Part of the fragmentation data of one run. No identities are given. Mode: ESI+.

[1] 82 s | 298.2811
[276.262,60]
[275.255,176]
[271.123,45]
[259.252,52]
[258.250,238]
[257.246,999]
[239.236,229]
[221.230,69]
[173.152,47]
[169.054,51]
[159.137,43]
[149.132,90]
[145.122,81]
[135.119,54]
[129.096,47]
[125.129,58]
[125.036,45]
[109.102,79]

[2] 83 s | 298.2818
[279.130,36]
[276.261,208]
[275.256,131]
[259.249,34]
[258.249,179]
[257.247,999]
[240.238,64]
[239.237,180]
[221.230,40]
[156.182,31]
[149.134,49]
[127.145,42]
[123.115,55]
[117.094,34]
[111.116,46]
[109.101,72]
[103.075,44]
[101.056,37]

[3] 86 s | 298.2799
[279.125,54]
[276.259,61]
[275.258,415]
[259.253,87]
[258.248,144]
[257.247,999]
[239.238,94]
[191.911,42]
[187.172,42]
[183.099,55]
[151.145,69]
[145.120,66]
[137.133,42]
[127.148,76]
[125.093,42]
[117.087,40]
[111.120,40]
[109.100,61]

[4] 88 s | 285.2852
[243.231,445]
[229.218,842]
[215.199,541]
[201.182,770]
[195.170,554]
[181.157,457]
[173.153,493]
[167.145,505]
[159.135,698]
[145.120,445]
[139.113,999]
[135.116,602]
[131.101,493]
[125.095,782]
[117.092,577]
[115.076,541]
[111.117,518]
[109.099,445]

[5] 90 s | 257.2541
[219.205,677]
[215.197,406]
[201.182,656]
[187.174,396]
[167.137,416]
[163.146,364]
[159.138,375]
[147.076,520]
[145.123,458]
[135.117,552]
[131.107,385]
[130.050,458]
[117.090,593]
[111.080,583]
[109.101,385]
[103.076,999]
[101.060,354]
[97.067,406]

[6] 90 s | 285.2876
[247.237,774]
[215.196,674]
[191.180,337]
[181.159,487]
[177.162,999]
[173.154,449]
[153.128,749]
[149.131,500]
[138.138,350]
[135.115,475]
[131.106,462]
[129.092,649]
[125.096,512]
[121.101,512]
[117.090,487]
[111.078,412]
[103.074,524]
[91.054,337]

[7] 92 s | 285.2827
[285.279,999]
[265.254,79]
[219.202,87]
[215.201,79]
[201.185,137]
[191.181,75]
[187.170,91]
[177.192,63]
[167.145,70]
[163.146,104]
[159.137,77]
[151.150,65]
[135.117,87]
[131.105,96]
[123.119,106]
[117.092,82]
[103.075,106]
[95.084,58]

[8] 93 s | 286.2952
[268.266,535]
[247.242,553]
[243.235,589]
[229.214,660]
[219.196,482]
[215.202,607]
[185.154,464]
[181.161,678]
[168.140,589]
[145.122,660]
[125.096,589]
[121.100,678]
[109.102,749]
[103.074,999]
[101.063,464]
[97.102,464]
[95.082,464]
[92.997,482]

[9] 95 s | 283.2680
[265.248,520]
[247.228,422]
[243.227,520]
[229.214,788]
[219.196,520]
[201.182,366]
[187.166,366]
[177.162,802]
[153.129,774]
[149.133,718]
[135.115,591]
[131.106,422]
[121.100,506]
[117.090,619]
[111.080,703]
[110.106,352]
[101.060,999]
[97.065,352]

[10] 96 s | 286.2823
[286.281,999]
[268.265,271]
[219.199,253]
[215.200,578]
[201.183,355]
[187.169,355]
[181.161,241]
[167.142,247]
[153.128,361]
[149.130,247]
[139.110,674]
[131.104,440]
[125.097,440]
[121.099,379]
[117.091,235]
[111.115,313]
[109.098,433]
[103.074,873]

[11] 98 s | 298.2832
[280.114,92]
[276.258,88]
[275.257,207]
[259.253,95]
[258.251,252]
[257.246,999]
[239.236,385]
[237.217,88]
[215.192,52]
[173.149,54]
[149.130,54]
[131.104,77]
[117.092,52]
[111.116,50]
[109.101,74]
[103.075,194]
[99.121,54]
[95.086,54]

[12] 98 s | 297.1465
[290.287,32]
[280.119,68]
[276.261,108]
[275.258,343]
[264.166,34]
[258.248,189]
[257.247,999]
[241.237,30]
[240.238,33]
[239.237,204]
[173.155,47]
[153.129,43]
[123.114,50]
[117.088,48]
[111.115,43]
[109.101,155]
[103.074,33]
[95.087,63]

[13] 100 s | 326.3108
[303.288,216]
[287.282,67]
[286.281,144]
[285.278,999]
[268.272,32]
[267.268,297]
[249.257,57]
[201.185,51]
[164.148,32]
[151.147,52]
[137.135,48]
[127.157,30]
[125.098,31]
[123.118,38]
[111.117,45]
[109.102,52]
[97.100,48]
[95.086,53]

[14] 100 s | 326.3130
[304.291,61]
[303.289,228]
[286.282,192]
[285.278,999]
[268.271,23]
[267.267,194]
[249.258,31]
[229.212,23]
[201.180,25]
[181.157,24]
[173.156,30]
[159.135,36]
[125.093,29]
[123.116,45]
[109.102,26]
[103.073,30]
[101.057,22]
[97.100,24]

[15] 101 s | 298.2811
[276.265,95]
[275.257,169]
[267.180,51]
[259.255,58]
[258.251,423]
[257.247,999]
[246.886,49]
[244.882,49]
[240.235,49]
[239.238,222]
[237.221,66]
[221.223,74]
[211.069,64]
[167.141,45]
[137.133,82]
[96.092,45]
[95.082,47]
[93.070,47]

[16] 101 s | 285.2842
[265.251,921]
[229.217,607]
[215.197,686]
[201.182,725]
[187.170,999]
[181.163,510]
[173.152,686]
[167.144,725]
[163.150,510]
[157.127,549]
[153.126,568]
[139.113,725]
[131.109,921]
[125.096,588]
[111.115,666]
[111.079,823]
[103.072,823]
[101.060,803]

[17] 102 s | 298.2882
[280.112,103]
[279.134,70]
[276.260,83]
[275.258,302]
[259.252,99]
[258.248,306]
[257.246,999]
[240.245,81]
[239.234,256]
[201.185,52]
[177.086,64]
[165.823,52]
[139.053,50]
[131.108,74]
[111.085,50]
[109.104,68]
[103.071,77]
[95.087,70]

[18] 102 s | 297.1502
[280.109,69]
[277.256,76]
[275.256,224]
[264.250,56]
[258.251,271]
[257.247,999]
[239.237,172]
[211.097,54]
[195.169,52]
[181.157,56]
[173.999,56]
[169.055,67]
[153.126,49]
[125.129,54]
[123.116,161]
[109.100,87]
[103.072,52]
[96.090,47]

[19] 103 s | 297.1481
[289.280,45]
[279.127,114]
[277.028,42]
[276.258,69]
[275.257,406]
[258.249,220]
[257.246,999]
[239.238,270]
[237.217,61]
[201.182,56]
[194.038,59]
[187.168,130]
[173.150,103]
[169.058,88]
[131.106,59]
[123.115,80]
[117.091,56]
[109.101,64]

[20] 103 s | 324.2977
[313.940,61]
[303.288,197]
[286.279,128]
[285.277,999]
[267.265,105]
[265.251,61]
[250.259,64]
[219.186,61]
[215.202,78]
[173.150,108]
[149.147,58]
[139.157,67]
[139.114,111]
[137.128,114]
[135.116,92]
[125.131,58]
[123.118,172]
[109.099,130]

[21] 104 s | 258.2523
[258.250,999]
[256.262,333]
[243.059,309]
[219.209,392]
[199.090,262]
[182.159,273]
[173.150,440]
[163.145,464]
[159.136,737]
[147.073,262]
[131.109,511]
[130.048,428]
[125.096,725]
[118.101,357]
[117.091,297]
[112.085,273]
[103.075,594]
[95.080,262]

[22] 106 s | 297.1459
[279.131,58]
[277.253,50]
[276.258,97]
[275.255,359]
[258.247,172]
[257.247,999]
[240.239,63]
[239.235,222]
[237.101,42]
[205.182,47]
[169.062,75]
[153.124,49]
[151.149,47]
[135.117,41]
[123.116,57]
[109.101,71]
[97.100,41]
[95.083,45]

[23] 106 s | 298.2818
[280.116,84]
[279.132,73]
[275.258,355]
[258.248,201]
[257.246,999]
[239.235,263]
[221.228,90]
[201.182,78]
[183.180,76]
[169.055,148]
[167.148,78]
[149.130,95]
[145.120,92]
[137.129,98]
[125.093,76]
[117.087,73]
[109.100,123]
[103.075,120]

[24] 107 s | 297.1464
[280.115,80]
[279.126,151]
[276.257,90]
[275.256,288]
[258.249,210]
[257.247,999]
[252.113,47]
[240.243,57]
[239.236,132]
[221.224,62]
[215.200,68]
[181.155,67]
[137.100,37]
[125.135,54]
[111.111,47]
[109.102,49]
[103.073,92]
[95.085,53]

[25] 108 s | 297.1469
[280.115,79]
[279.133,135]
[276.259,90]
[275.256,386]
[258.247,304]
[257.246,999]
[240.241,71]
[239.236,234]
[221.225,77]
[215.200,60]
[211.066,73]
[201.183,51]
[169.060,64]
[145.127,49]
[137.131,77]
[125.131,73]
[97.102,49]
[95.084,66]

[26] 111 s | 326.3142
[303.287,363]
[300.307,52]
[286.282,184]
[285.277,999]
[267.271,98]
[246.952,45]
[180.188,41]
[167.147,74]
[153.131,40]
[139.147,40]
[139.111,45]
[135.117,41]
[112.123,40]
[111.117,67]
[109.100,131]
[97.101,41]
[96.088,43]
[95.086,48]

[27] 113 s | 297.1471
[280.113,77]
[279.134,121]
[275.253,253]
[258.250,328]
[257.247,999]
[240.240,75]
[239.237,138]
[211.071,86]
[201.185,67]
[195.041,102]
[193.083,58]
[169.060,79]
[141.162,75]
[137.131,84]
[131.105,90]
[123.115,79]
[109.101,67]
[95.085,92]

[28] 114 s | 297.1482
[295.107,83]
[289.273,93]
[280.114,125]
[279.132,281]
[275.257,210]
[259.255,59]
[258.248,149]
[257.246,999]
[240.237,56]
[239.238,254]
[221.229,85]
[199.024,56]
[195.038,100]
[169.060,134]
[123.049,115]
[117.092,59]
[109.117,64]
[109.102,112]

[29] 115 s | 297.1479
[288.133,113]
[280.116,380]
[279.131,305]
[276.265,141]
[275.259,235]
[258.249,417]
[257.248,999]
[239.236,483]
[169.081,117]
[169.057,174]
[153.994,127]
[138.124,103]
[123.116,127]
[123.051,164]
[109.102,141]
[103.073,192]
[101.060,108]
[96.084,117]

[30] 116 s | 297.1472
[280.116,152]
[279.131,194]
[275.255,74]
[262.105,80]
[258.247,174]
[257.248,999]
[252.123,54]
[239.235,114]
[234.113,54]
[221.221,74]
[211.069,69]
[201.180,56]
[195.036,125]
[169.057,76]
[167.139,54]
[152.033,98]
[135.116,54]
[131.104,87]

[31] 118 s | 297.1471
[295.129,51]
[280.108,50]
[279.127,36]
[275.259,222]
[259.256,34]
[258.250,107]
[257.247,999]
[241.243,37]
[240.241,104]
[239.237,740]
[222.077,36]
[221.218,40]
[169.055,44]
[166.086,50]
[151.046,47]
[149.118,35]
[139.140,35]
[125.130,38]

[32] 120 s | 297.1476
[280.109,41]
[279.129,75]
[277.122,35]
[276.260,35]
[275.258,257]
[258.250,212]
[257.305,43]
[257.246,999]
[240.237,175]
[239.236,372]
[222.225,39]
[221.226,50]
[211.069,56]
[169.058,73]
[153.065,32]
[152.032,41]
[151.048,78]
[135.122,32]

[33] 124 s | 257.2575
[255.119,388]
[219.212,339]
[195.172,301]
[149.134,310]
[147.078,456]
[139.110,272]
[135.115,437]
[131.110,369]
[130.092,281]
[130.048,359]
[129.070,310]
[125.094,572]
[121.101,466]
[117.089,660]
[111.079,359]
[103.076,999]
[97.104,378]
[95.084,485]

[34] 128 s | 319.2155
[317.079,76]
[283.117,79]
[283.076,87]
[259.050,83]
[259.024,97]
[235.051,79]
[233.057,79]
[210.081,170]
[207.074,94]
[197.085,177]
[173.106,79]
[172.103,224]
[171.098,999]
[170.147,79]
[159.095,79]
[148.059,87]
[139.070,94]
[133.029,79]

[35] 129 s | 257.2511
[257.247,999]
[255.115,80]
[237.221,75]
[219.205,83]
[187.168,78]
[183.094,70]
[173.154,111]
[167.141,70]
[159.136,75]
[149.134,93]
[147.075,93]
[145.121,106]
[139.111,106]
[130.049,83]
[125.095,160]
[121.101,98]
[117.089,80]
[103.075,248]

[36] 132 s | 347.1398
[317.274,44]
[310.095,44]
[279.087,52]
[251.095,44]
[187.098,44]
[186.084,183]
[185.080,999]
[176.090,44]
[164.079,75]
[154.061,67]
[153.053,202]
[139.037,90]
[136.083,42]
[126.065,48]
[125.056,138]
[111.044,102]
[110.037,75]
[105.034,46]

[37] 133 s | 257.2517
[229.212,560]
[220.221,363]
[219.209,378]
[213.928,333]
[201.184,318]
[195.174,333]
[194.035,348]
[187.171,378]
[181.093,333]
[168.904,318]
[163.147,575]
[159.137,787]
[149.138,591]
[125.094,363]
[117.089,999]
[111.041,333]
[107.079,560]
[103.076,636]

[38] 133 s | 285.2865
[283.150,999]
[251.730,280]
[247.241,549]
[229.217,260]
[215.206,280]
[187.166,549]
[184.102,270]
[163.145,270]
[159.139,270]
[145.122,380]
[139.147,250]
[139.110,569]
[135.116,479]
[131.106,330]
[125.057,290]
[117.087,260]
[111.114,410]
[111.080,250]

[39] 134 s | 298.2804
[280.081,78]
[279.160,78]
[276.258,159]
[275.255,240]
[258.250,139]
[257.247,999]
[256.229,78]
[255.045,78]
[239.236,224]
[219.209,129]
[194.066,78]
[159.133,105]
[153.128,78]
[151.147,81]
[123.115,105]
[103.076,122]
[95.085,88]
[86.976,91]

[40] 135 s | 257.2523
[240.232,232]
[219.203,272]
[215.194,264]
[187.164,232]
[173.151,431]
[159.137,288]
[153.126,232]
[149.130,416]
[139.111,480]
[131.109,288]
[125.095,456]
[123.117,288]
[117.093,216]
[111.079,400]
[109.104,280]
[103.074,999]
[101.064,256]
[95.083,336]

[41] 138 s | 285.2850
[283.153,999]
[278.921,477]
[265.140,671]
[261.238,507]
[247.238,477]
[209.192,522]
[201.184,850]
[188.170,492]
[187.170,567]
[167.143,641]
[163.148,835]
[159.135,507]
[153.127,582]
[149.131,776]
[139.111,865]
[135.117,522]
[123.119,925]
[103.074,820]

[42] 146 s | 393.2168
[383.141,558]
[378.833,511]
[334.271,627]
[329.929,999]
[328.095,558]
[326.760,651]
[318.064,511]
[308.849,511]
[303.187,534]
[293.098,465]
[275.099,604]
[273.170,581]
[235.015,860]
[218.077,766]
[197.090,465]
[177.997,465]
[151.036,511]
[130.056,488]

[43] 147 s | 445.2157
[414.966,104]
[408.327,89]
[401.060,101]
[396.684,89]
[387.015,97]
[314.126,86]
[267.150,86]
[266.144,116]
[265.142,999]
[261.108,89]
[247.133,160]
[247.064,89]
[169.100,93]
[159.118,134]
[133.066,138]
[123.045,86]
[119.088,89]
[111.047,112]

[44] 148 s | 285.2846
[283.151,999]
[283.110,165]
[266.258,139]
[265.249,113]
[265.142,148]
[247.236,174]
[223.971,109]
[187.169,148]
[187.116,113]
[165.125,109]
[159.135,165]
[139.111,126]
[137.133,143]
[135.115,178]
[129.091,122]
[125.098,135]
[117.089,143]
[111.083,174]

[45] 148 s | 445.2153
[388.173,111]
[385.073,111]
[283.167,111]
[266.141,242]
[265.141,999]
[248.133,123]
[247.132,310]
[235.132,153]
[173.139,106]
[169.100,98]
[161.093,106]
[158.071,145]
[149.096,102]
[147.078,225]
[145.097,102]
[143.089,98]
[127.105,98]
[103.053,102]

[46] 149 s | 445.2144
[445.215,55]
[443.224,41]
[283.166,80]
[266.146,203]
[265.142,999]
[247.133,291]
[235.135,104]
[229.124,44]
[226.956,43]
[217.123,46]
[187.112,77]
[175.076,53]
[147.079,49]
[145.102,43]
[121.102,37]
[111.041,50]
[107.092,37]
[105.071,61]

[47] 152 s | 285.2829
[283.149,999]
[265.980,163]
[265.266,174]
[265.138,163]
[247.245,269]
[229.215,241]
[215.201,247]
[191.175,168]
[181.158,168]
[173.154,174]
[149.129,213]
[143.107,213]
[139.114,168]
[114.099,157]
[111.080,241]
[107.085,185]
[103.076,275]
[97.100,179]

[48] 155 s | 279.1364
[263.125,473]
[262.112,421]
[255.034,456]
[237.092,473]
[221.071,403]
[170.057,543]
[169.124,403]
[169.058,999]
[166.084,403]
[159.073,456]
[157.103,403]
[153.017,438]
[152.031,719]
[151.046,929]
[147.013,403]
[145.060,421]
[103.053,491]
[102.050,456]

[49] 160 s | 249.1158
[227.107,450]
[216.080,470]
[209.111,725]
[205.088,450]
[204.076,588]
[199.052,529]
[189.088,842]
[187.073,999]
[159.079,607]
[157.065,784]
[144.057,450]
[128.062,666]
[127.053,607]
[124.004,431]
[117.089,470]
[117.064,490]
[115.053,490]
[102.044,431]

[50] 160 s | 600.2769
[521.325,55]
[340.171,57]
[332.130,57]
[279.070,55]
[268.126,96]
[267.123,380]
[251.125,139]
[250.114,141]
[249.112,999]
[233.123,55]
[224.042,57]
[219.102,53]
[209.077,67]
[205.083,60]
[204.078,86]
[189.088,55]
[187.074,62]
[170.077,55]

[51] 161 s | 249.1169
[231.100,477]
[219.104,251]
[204.078,559]
[200.077,201]
[199.073,239]
[187.074,999]
[171.083,283]
[161.095,220]
[159.077,245]
[159.047,226]
[157.063,320]
[145.064,232]
[144.057,214]
[141.070,477]
[131.085,245]
[129.065,245]
[117.070,245]
[115.054,609]

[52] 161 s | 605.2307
[602.207,999]
[587.323,594]
[411.144,567]
[375.143,648]
[365.132,675]
[352.185,594]
[351.141,540]
[349.177,648]
[311.303,567]
[309.162,702]
[274.048,567]
[265.139,837]
[252.119,567]
[251.118,540]
[179.052,594]
[171.100,567]
[169.077,567]
[136.115,783]

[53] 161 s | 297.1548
[295.148,186]
[295.111,106]
[280.139,124]
[279.136,288]
[275.257,164]
[258.251,142]
[257.246,999]
[249.078,91]
[239.236,208]
[239.092,95]
[237.211,95]
[225.086,131]
[221.023,87]
[211.077,208]
[139.112,95]
[137.136,128]
[135.113,87]
[105.070,87]

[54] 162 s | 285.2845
[283.148,999]
[267.168,302]
[266.258,294]
[266.146,260]
[251.130,252]
[247.241,462]
[219.084,244]
[210.084,235]
[173.154,386]
[165.091,311]
[163.148,311]
[153.125,344]
[149.131,319]
[143.105,436]
[135.119,336]
[125.099,361]
[123.039,428]
[101.057,227]

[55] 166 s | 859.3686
[768.521,60]
[606.224,57]
[605.221,94]
[604.201,158]
[603.200,232]
[521.139,53]
[309.202,45]
[281.135,66]
[280.130,170]
[279.130,999]
[261.112,49]
[258.155,45]
[255.084,45]
[237.009,45]
[169.057,49]
[152.031,89]
[122.070,51]
[101.074,53]

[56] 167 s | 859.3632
[638.183,80]
[607.237,84]
[606.222,127]
[604.203,111]
[603.207,383]
[573.717,90]
[466.298,74]
[419.963,77]
[298.123,68]
[283.147,102]
[280.138,179]
[279.170,71]
[279.131,999]
[267.147,77]
[248.084,71]
[240.129,68]
[169.057,124]
[124.037,68]

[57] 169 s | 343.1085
[325.094,121]
[255.034,76]
[225.017,70]
[199.056,87]
[189.089,65]
[182.050,84]
[181.122,65]
[181.048,999]
[163.075,191]
[145.049,84]
[137.058,62]
[127.078,76]
[127.038,62]
[123.008,126]
[118.055,67]
[109.026,98]
[105.032,93]
[97.063,65]

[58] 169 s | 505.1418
[435.306,265]
[415.153,337]
[389.911,289]
[344.106,265]
[255.015,265]
[213.185,397]
[211.169,999]
[209.150,373]
[193.154,433]
[191.141,265]
[183.140,349]
[178.172,253]
[175.145,301]
[166.972,325]
[137.091,265]
[135.113,265]
[115.056,301]
[101.062,265]

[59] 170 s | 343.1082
[343.107,107]
[341.189,98]
[326.091,131]
[325.093,322]
[283.113,78]
[279.060,89]
[235.076,83]
[203.100,122]
[199.059,322]
[181.049,999]
[177.089,101]
[163.076,173]
[140.048,81]
[138.031,75]
[137.061,206]
[131.058,78]
[128.064,75]
[123.046,75]

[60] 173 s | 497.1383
[495.186,56]
[485.936,56]
[445.000,56]
[344.108,63]
[343.102,165]
[338.102,65]
[337.104,54]
[336.171,48]
[325.088,79]
[298.148,63]
[267.157,50]
[199.057,167]
[183.019,48]
[181.049,999]
[155.091,61]
[153.049,70]
[138.031,48]
[123.043,61]

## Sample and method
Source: Homo sapiens
MS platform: maXis
Material: skin swab
Data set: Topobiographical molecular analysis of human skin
